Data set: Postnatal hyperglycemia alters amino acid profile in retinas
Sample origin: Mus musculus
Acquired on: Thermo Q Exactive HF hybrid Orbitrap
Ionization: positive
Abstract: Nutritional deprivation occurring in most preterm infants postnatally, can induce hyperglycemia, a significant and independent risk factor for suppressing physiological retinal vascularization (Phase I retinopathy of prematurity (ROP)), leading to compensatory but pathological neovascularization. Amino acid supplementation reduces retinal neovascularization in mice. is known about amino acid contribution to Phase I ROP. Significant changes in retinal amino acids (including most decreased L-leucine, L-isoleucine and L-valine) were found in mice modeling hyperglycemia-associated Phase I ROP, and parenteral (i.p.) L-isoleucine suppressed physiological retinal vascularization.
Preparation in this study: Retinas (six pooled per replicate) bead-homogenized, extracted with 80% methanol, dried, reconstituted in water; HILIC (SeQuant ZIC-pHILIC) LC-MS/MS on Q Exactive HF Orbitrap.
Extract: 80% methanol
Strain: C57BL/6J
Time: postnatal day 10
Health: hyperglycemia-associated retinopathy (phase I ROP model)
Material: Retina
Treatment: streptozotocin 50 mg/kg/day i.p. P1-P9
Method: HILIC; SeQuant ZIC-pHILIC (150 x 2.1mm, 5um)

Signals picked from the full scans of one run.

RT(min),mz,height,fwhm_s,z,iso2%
7.32,139.0889,6.8e4,12,-,-
7.32,319.0542,5.1e4,11,-,-
7.32,148.9932,5.0e4,9,-,-
7.32,217.0679,5.0e4,11,-,-
7.34,209.0916,2.7e5,16,1,-
7.34,241.0791,2.2e5,13,-,-
7.34,239.1023,7.5e4,17,-,-
7.34,370.2333,6.1e4,12,-,-
7.34,210.0788,6.0e4,9,-,-
7.34,461.0251,5.7e4,7,-,-
7.34,291.1598,3.8e4,11,-,-
7.34,496.1784,3.7e4,9,-,-
7.36,122.0755,4.7e5,15,1,-
7.36,122.0692,3.0e5,13,-,-
7.36,376.0472,2.9e5,9,-,-
7.36,138.1156,2.7e5,19,-,-
7.36,243.1699,1.9e5,18,-,-
7.36,139.1489,8.1e4,23,-,-
7.36,308.0469,5.9e4,15,-,-
7.36,255.0947,5.0e4,12,-,-
7.36,181.0393,4.7e4,21,-,-
7.36,293.0736,4.1e4,9,-,-
7.36,290.9804,3.8e4,10,-,-
7.38,139.0896,8.1e4,15,-,-
7.38,126.0775,6.7e4,13,-,-
7.38,477.1727,4.9e4,12,-,-
7.38,200.0453,4.8e4,15,-,-
7.38,359.1031,4.0e4,14,-,-
7.38,104.1074,3.7e4,8,-,-
7.40,173.1283,4.4e5,16,1,-
7.40,133.0990,1.3e5,19,-,-
7.40,509.1602,1.3e5,11,-,-
7.40,350.1918,1.2e5,12,-,-
7.40,644.1289,1.1e5,9,-,-
7.40,78.0668,6.7e4,12,-,-
7.40,333.0994,5.4e4,11,-,-
7.40,103.0636,4.8e4,16,-,-
7.40,91.1075,4.5e4,13,-,-
7.43,132.0746,5.1e5,12,-,-
7.43,121.0955,1.7e5,7,-,-
7.43,502.1576,1.2e5,15,1,-
7.43,102.0477,5.0e4,19,-,-
7.43,75.1004,3.8e4,6,-,-
7.45,132.1295,4.7e5,14,-,-
7.45,186.0871,2.1e5,16,-,-
7.45,102.0848,5.4e4,8,-,-
7.45,76.0400,5.2e4,40,-,-
7.45,343.1891,4.9e4,18,-,-
7.47,203.9630,3.1e5,20,-,-
7.47,204.2808,2.8e5,7,-,-
7.47,132.0188,6.4e4,14,-,-
7.47,132.1843,6.1e4,14,-,-
7.49,413.1412,7.2e4,16,-,-
7.49,118.0501,6.4e4,7,-,-
7.49,408.2031,5.7e4,8,-,-
7.49,128.0708,5.3e4,30,-,-
7.49,150.0773,5.0e4,7,-,-
7.49,252.1438,3.7e4,7,-,-
7.52,190.0821,4.2e5,10,-,-
7.52,203.9648,3.7e5,6,-,-
7.52,202.1184,2.5e5,18,-,-
7.52,200.0484,1.4e5,10,-,-
7.52,102.0912,8.5e4,8,-,-
7.54,205.1786,3.3e5,14,-,-
7.57,204.3346,1.4e5,8,-,-
7.59,76.0763,1.7e5,17,-,-
7.59,203.3231,1.2e5,18,-,-
7.59,81.0453,1.0e5,21,-,-
7.59,187.1265,9.9e4,16,-,-
7.59,226.1918,9.4e4,26,-,-
7.59,136.0639,9.1e4,14,-,-
7.59,186.9350,8.0e4,25,-,-
7.59,115.4038,7.4e4,27,-,-
7.59,353.4319,7.0e4,13,-,-
7.61,162.0394,4.8e5,16,-,-
7.61,233.1129,2.4e5,28,-,-
7.61,94.0405,2.2e5,13,-,-
7.61,388.1345,2.0e5,14,-,-
7.61,163.0729,1.6e5,16,-,-
7.61,338.3413,1.5e5,11,-,-
7.61,203.3185,1.5e5,12,-,-
7.61,174.0758,1.1e5,18,-,-
7.61,628.3191,1.0e5,29,-,-
7.61,203.3248,8.2e4,15,-,-
7.61,160.0616,7.9e4,17,-,-
7.61,537.3938,7.9e4,20,-,-
7.61,268.1040,7.7e4,9,-,-
7.61,88.3562,6.9e4,31,-,-
7.61,805.2488,6.5e4,14,-,-
7.61,125.0823,6.3e4,34,-,-
7.61,69.8120,4.8e4,17,-,-
7.64,300.1202,3.2e5,13,-,-
7.64,168.0897,2.4e5,13,-,-
7.64,904.7842,1.0e5,16,-,-
7.64,126.0551,8.6e4,17,-,-
7.64,137.4876,7.8e4,12,-,-
7.64,136.6060,6.9e4,14,-,-
7.64,78.2667,6.4e4,20,-,-
7.66,205.0722,3.4e5,17,-,-
7.66,204.2809,3.0e5,10,-,-
7.66,373.0612,2.0e5,14,-,-
7.66,480.1759,1.8e5,16,-,-
7.66,144.0653,1.7e5,13,-,-
7.66,204.3329,1.4e5,17,-,-
7.66,270.0098,1.2e5,14,-,-
7.66,186.1124,1.1e5,20,-,-
7.66,353.4258,1.0e5,20,-,-
7.66,130.0229,1.0e5,10,-,-
7.66,279.2503,9.0e4,28,-,-
7.66,439.1933,6.5e4,24,-,-
7.66,536.9453,5.9e4,10,-,-
7.66,545.1548,5.1e4,17,-,-
7.69,372.1509,4.7e5,25,1,-
7.69,204.0182,2.1e5,13,-,-
7.69,160.0967,2.1e5,20,-,-
7.69,269.3273,1.3e5,20,-,-
7.69,86.0323,9.6e4,17,-,-
7.69,212.0390,8.6e4,13,-,-
7.69,373.1634,8.1e4,11,-,-
7.69,212.1501,7.4e4,13,-,-
7.71,380.1309,1.9e5,10,-,-
7.71,117.1027,1.3e5,11,-,-
7.71,100.5282,4.9e4,24,-,-
7.73,321.2015,3.1e5,10,-,-
7.73,157.0785,8.3e4,28,-,-
7.73,133.8411,6.8e4,36,-,-
7.73,100.5293,5.7e4,26,-,-
7.76,137.1331,3.0e5,7,-,-
7.76,136.9580,2.3e5,9,-,-
7.76,222.7947,1.8e5,16,-,-
7.76,356.1561,1.6e5,14,-,-
7.76,69.0706,1.2e5,18,-,-
7.76,106.0867,1.1e5,16,-,-
7.76,180.1454,1.0e5,23,-,-
7.78,198.1962,2.0e5,39,-,-
7.78,130.0863,1.7e5,31,-,-
7.78,184.0635,1.3e5,13,-,-
7.78,628.3088,1.1e5,20,-,-
7.78,461.6188,9.7e4,32,-,-
7.78,904.7618,9.3e4,14,-,-
7.78,343.1894,8.8e4,19,-,-
7.78,386.1665,8.7e4,8,-,-
7.78,134.1063,8.3e4,18,-,-
7.78,581.1326,7.6e4,7,-,-
7.78,390.1502,7.6e4,14,-,-
7.80,575.1248,2.2e5,17,-,-
7.80,86.1114,1.0e5,13,-,-
7.83,132.0739,3.2e5,14,-,-
7.83,117.7324,1.9e5,18,-,-
7.83,479.1495,1.3e5,11,-,-
7.83,88.0612,1.1e5,16,-,-
7.83,91.1075,7.2e4,13,-,-
7.83,70.0658,4.9e4,22,-,-
7.85,132.1291,3.6e5,16,-,-
7.85,88.3554,5.7e4,13,-,-
7.87,172.0602,4.1e5,14,-,-
7.87,502.1576,2.4e5,16,1,-
7.87,140.0680,1.7e5,22,-,-
7.87,117.7341,1.7e5,11,-,-
7.87,118.4396,1.6e5,14,-,-
7.87,159.0274,1.4e5,21,-,-
7.87,218.1384,1.1e5,9,-,-
7.87,327.1983,9.9e4,11,-,-
7.87,292.0669,9.7e4,23,-,-
7.87,376.1008,4.5e4,12,-,-
7.87,367.1494,4.5e4,17,-,-
7.89,320.1811,2.1e5,11,-,-
7.89,313.0514,1.4e5,13,-,-
7.89,139.0893,1.3e5,14,-,-
7.89,86.0827,8.4e4,13,-,-
7.89,104.1075,6.1e4,15,-,-
7.89,472.3519,5.6e4,10,-,-
7.92,418.1388,5.0e5,14,1,-
7.92,211.0685,2.9e5,13,-,-
7.92,117.9940,2.8e5,14,-,-
7.92,118.1793,2.0e5,12,-,-
7.92,495.1599,1.4e5,12,-,-
7.92,118.1050,1.4e5,16,-,-
7.92,338.1375,1.2e5,9,-,-
7.92,290.9799,6.8e4,14,-,-
7.95,201.0867,3.7e5,15,-,-
7.95,118.0405,3.1e5,8,-,-
7.95,236.1125,8.8e4,21,-,-
7.95,904.7813,7.5e4,12,-,-
7.95,186.9359,7.2e4,16,-,-
7.95,517.1419,5.8e4,8,-,-
7.95,424.1524,5.3e4,16,-,-
7.95,115.4043,5.3e4,14,-,-
7.97,118.4421,1.4e5,5,-,-
7.97,278.6124,1.4e5,11,-,-
7.97,194.0217,1.3e5,20,-,-
7.97,248.2191,7.0e4,19,-,-
7.97,461.6250,5.1e4,18,-,-
7.97,166.0973,4.4e4,23,-,-
7.97,191.1638,4.0e4,41,-,-
8.00,133.0591,2.0e5,13,-,-
8.00,149.9577,2.0e5,15,-,-
8.00,150.1579,1.8e5,7,-,-
8.00,86.0607,1.2e5,58,-,-
8.00,280.1387,1.1e5,19,-,-
8.00,393.1759,1.0e5,14,-,-
8.00,250.0640,7.3e4,20,-,-
8.00,192.0240,6.2e4,9,-,-
8.00,236.0726,6.1e4,26,-,-
8.00,348.1695,5.9e4,12,-,-
8.00,734.5687,5.7e4,17,-,-
8.03,188.0231,2.3e5,9,1,-
8.03,175.0712,2.1e5,14,-,-
8.03,148.0427,1.9e5,11,-,-
8.03,133.0037,1.9e5,12,-,-
8.03,139.0202,1.8e5,13,-,-
8.03,156.0361,1.7e5,12,-,-
8.03,194.0842,1.2e5,71,-,-
8.03,227.0636,1.2e5,10,-,-
8.03,341.1352,1.1e5,7,-,-
8.03,130.0651,9.2e4,8,-,-
8.03,212.0387,7.8e4,30,-,-
8.03,115.0545,6.1e4,6,-,-
8.03,904.7659,5.5e4,13,-,-
8.03,150.0319,4.0e4,11,-,-
8.05,203.1388,5.1e5,16,1,-
8.05,121.0399,3.1e5,14,-,-
8.05,129.1023,2.9e5,16,-,-
8.05,361.1457,1.6e5,16,-,-
8.05,150.1246,1.3e5,10,-,-
8.05,140.0472,1.0e5,13,-,-
8.05,140.0443,8.6e4,14,-,-
8.05,189.0672,8.2e4,10,-,-
8.05,364.2689,7.6e4,34,-,-
8.05,500.7515,6.9e4,22,-,-
8.05,104.0341,6.0e4,10,-,-
8.05,150.1901,5.7e4,7,-,-
8.05,104.0725,5.4e4,14,-,-
8.05,460.1488,3.9e4,18,-,-
8.08,214.0906,4.0e5,68,-,-
8.08,170.0598,3.8e5,14,1,-
8.08,431.1689,3.2e5,14,1,-
8.08,87.0269,2.8e5,13,-,-
8.08,218.1132,1.4e5,17,-,-
8.08,191.0843,1.2e5,10,-,-
8.08,166.0532,1.2e5,9,-,-
8.08,155.0749,1.1e5,13,-,-
8.08,200.1758,1.0e5,19,-,-
8.08,134.0312,9.4e4,13,-,-
8.08,172.0400,8.7e4,10,-,-
8.08,246.1234,8.6e4,13,-,-
8.08,93.0453,8.4e4,14,-,-
8.08,160.0755,8.0e4,17,-,-
8.08,212.1515,7.8e4,12,-,-
8.08,283.0740,5.7e4,17,-,-
8.08,105.0009,5.7e4,10,-,-
8.08,91.0402,5.5e4,7,-,-
8.08,351.1659,5.5e4,10,-,-
8.08,226.1924,4.6e4,13,-,-
8.08,74.0607,4.5e4,34,-,-
8.08,174.1238,4.1e4,10,-,-
8.10,151.0553,3.4e5,14,-,-
8.10,354.1475,1.8e5,11,-,-
8.10,157.0712,1.3e5,13,-,-
8.10,170.9696,1.2e5,17,-,-
8.10,142.0650,1.0e5,15,-,-
8.10,212.1504,8.9e4,35,-,-
8.10,253.0063,7.1e4,11,-,-
8.10,157.0783,6.4e4,11,-,-
8.10,317.1104,5.9e4,17,-,-
8.10,149.5510,4.7e4,14,-,-
8.12,161.0918,1.2e5,18,-,-
8.12,117.0577,6.9e4,17,-,-
8.12,193.0947,6.6e4,27,-,-
8.12,152.0202,5.3e4,11,-,-
8.12,151.0286,5.2e4,16,-,-
8.14,243.0527,4.4e5,18,1,-
8.14,206.0943,4.1e5,17,1,-
8.14,160.1079,3.3e5,15,-,-
8.14,416.1847,2.9e5,18,1,-
8.14,188.0246,2.6e5,17,-,-
8.14,156.0373,1.9e5,11,-,-
8.14,156.1077,1.7e5,5,-,-
8.14,207.1009,1.7e5,16,-,-
8.14,139.0210,1.5e5,14,-,-
8.14,143.0729,1.5e5,17,-,-
8.14,139.0801,1.4e5,5,-,-
8.14,107.0658,1.1e5,13,-,-
8.14,114.0553,9.0e4,22,-,-
8.14,250.0505,8.2e4,28,-,-
8.14,231.0002,7.9e4,13,-,-
8.14,176.1281,7.8e4,12,-,-
8.14,411.1932,7.2e4,13,-,-
8.14,336.0873,7.1e4,11,-,-
8.14,91.0548,6.3e4,17,-,-
8.14,475.1325,4.7e4,20,-,-
8.14,876.3190,4.5e4,7,-,-
8.14,208.0810,4.4e4,14,-,-
8.14,110.0716,4.1e4,70,-,-
8.14,205.3090,3.7e4,12,-,-
8.17,295.1284,3.4e5,17,1,-
8.17,191.0547,3.3e5,15,1,-
8.17,188.1176,2.8e5,7,-,-
8.17,261.1441,2.1e5,15,-,-
8.17,127.0727,1.4e5,83,-,-
8.17,391.1260,8.9e4,12,-,-
8.17,601.3342,6.8e4,23,-,-
8.17,143.0339,6.6e4,15,-,-
8.17,235.0800,6.2e4,35,-,-
8.17,172.1160,5.9e4,62,-,-
8.17,248.0947,5.0e4,13,-,-
8.17,174.1122,4.7e4,18,-,-
8.17,91.0403,4.6e4,7,-,-
8.17,213.0942,4.5e4,13,-,-
8.17,333.1401,4.5e4,12,-,-
8.17,453.1507,3.9e4,21,-,-
8.19,205.0448,4.8e5,5,-,-
8.19,209.0183,2.2e5,15,-,-
8.19,228.0976,8.6e4,12,-,-
8.19,301.1704,7.9e4,15,-,-
8.19,169.0582,6.5e4,13,-,-
8.19,529.2623,5.5e4,15,-,-
8.21,174.1487,2.1e5,27,1,-
8.21,235.9126,5.7e4,35,-,-
8.21,154.0262,5.7e4,7,-,-
8.21,367.1972,5.5e4,23,-,-
8.21,202.1799,5.0e4,42,-,-
8.21,215.0941,3.8e4,20,-,-
8.23,448.1825,2.5e5,12,1,-
8.23,113.0002,2.0e5,16,-,-
8.23,470.1644,9.6e4,15,1,-
8.23,105.0428,8.7e4,29,-,-
8.23,157.0249,6.8e4,10,-,-
8.23,275.1597,6.6e4,18,-,-
8.23,276.1187,5.9e4,11,-,-
8.23,138.0252,5.8e4,10,-,-
8.23,234.9821,4.0e4,10,-,-
8.25,160.0603,5.7e4,14,-,-
8.28,227.1135,2.1e5,18,-,-
8.28,112.0721,1.6e5,6,-,-
8.28,534.1558,1.4e5,21,1,-
8.28,120.0658,1.1e5,19,-,-
8.28,100.0511,9.8e4,16,-,-
8.28,157.0960,9.2e4,9,-,-
8.28,138.0841,6.9e4,18,-,-
8.28,199.0634,4.8e4,17,-,-
8.28,246.1576,4.3e4,18,-,-
8.30,111.0558,3.9e5,14,-,-
8.30,512.1738,1.3e5,20,1,-
8.30,492.1465,6.8e4,14,-,-
8.33,477.1626,2.3e5,18,1,-
8.33,191.1024,4.2e4,25,-,-
8.33,421.1498,4.1e4,15,-,-
8.35,282.0483,2.8e5,18,1,7
8.35,173.0419,9.4e4,13,-,-
8.37,120.1022,2.7e5,13,-,-
8.37,194.0479,2.5e5,26,-,-
8.37,288.0563,2.1e5,14,1,-
8.37,455.1805,1.6e5,18,1,-
8.37,348.0661,7.4e4,16,-,-
8.37,267.0714,5.6e4,13,-,-
8.37,210.0605,4.5e4,44,-,-
8.40,284.1601,5.3e4,40,-,-
8.40,95.0246,4.4e4,20,-,-
8.40,421.7217,4.1e4,20,-,-
8.42,112.0725,2.0e5,13,-,-
8.42,244.1621,1.9e5,19,-,-
8.44,114.0917,2.8e5,54,-,-
8.44,123.0555,2.1e5,44,-,-
8.44,112.0295,2.0e5,11,-,-
8.44,244.0246,1.8e5,9,1,-
8.44,113.0479,1.7e5,16,-,-
8.44,179.0483,1.2e5,29,-,-
8.44,136.0618,1.1e5,77,-,-
8.44,270.0913,7.4e4,6,-,-
8.44,94.0406,6.0e4,16,-,-
8.44,486.9869,4.3e4,14,-,-
8.44,175.0226,4.3e4,16,-,-
8.44,162.9842,3.8e4,67,-,-
8.47,239.1387,1.8e5,77,-,-
8.47,127.1231,1.8e5,18,-,-
8.47,192.0500,1.5e5,40,-,-
8.47,205.1180,1.1e5,15,-,-
8.47,130.9666,7.0e4,59,-,-
8.47,233.9144,7.0e4,42,-,-
8.47,197.0044,5.4e4,14,-,-
8.47,510.1448,4.2e4,11,-,-
8.47,876.3170,3.7e4,13,-,-
8.49,267.0584,3.8e5,17,1,-
8.49,197.0587,4.2e4,17,-,-
8.54,246.0973,4.3e4,8,-,-
8.56,128.9537,1.8e5,36,-,-
8.56,245.0764,1.5e5,17,-,-
8.56,356.1462,1.2e5,20,1,-
8.56,168.0766,9.7e4,64,-,-
8.56,786.1648,8.6e4,14,-,-
8.56,418.1080,5.7e4,14,-,-
8.56,205.1373,4.9e4,19,-,-
8.56,212.1122,4.6e4,16,-,-
8.56,396.1389,3.8e4,14,-,-
8.58,217.0679,1.9e5,19,1,-
8.58,174.0807,8.2e4,8,-,-
8.58,145.9856,7.6e4,47,-,-
8.58,151.9885,7.4e4,15,-,-
8.58,127.0250,7.0e4,18,-,-
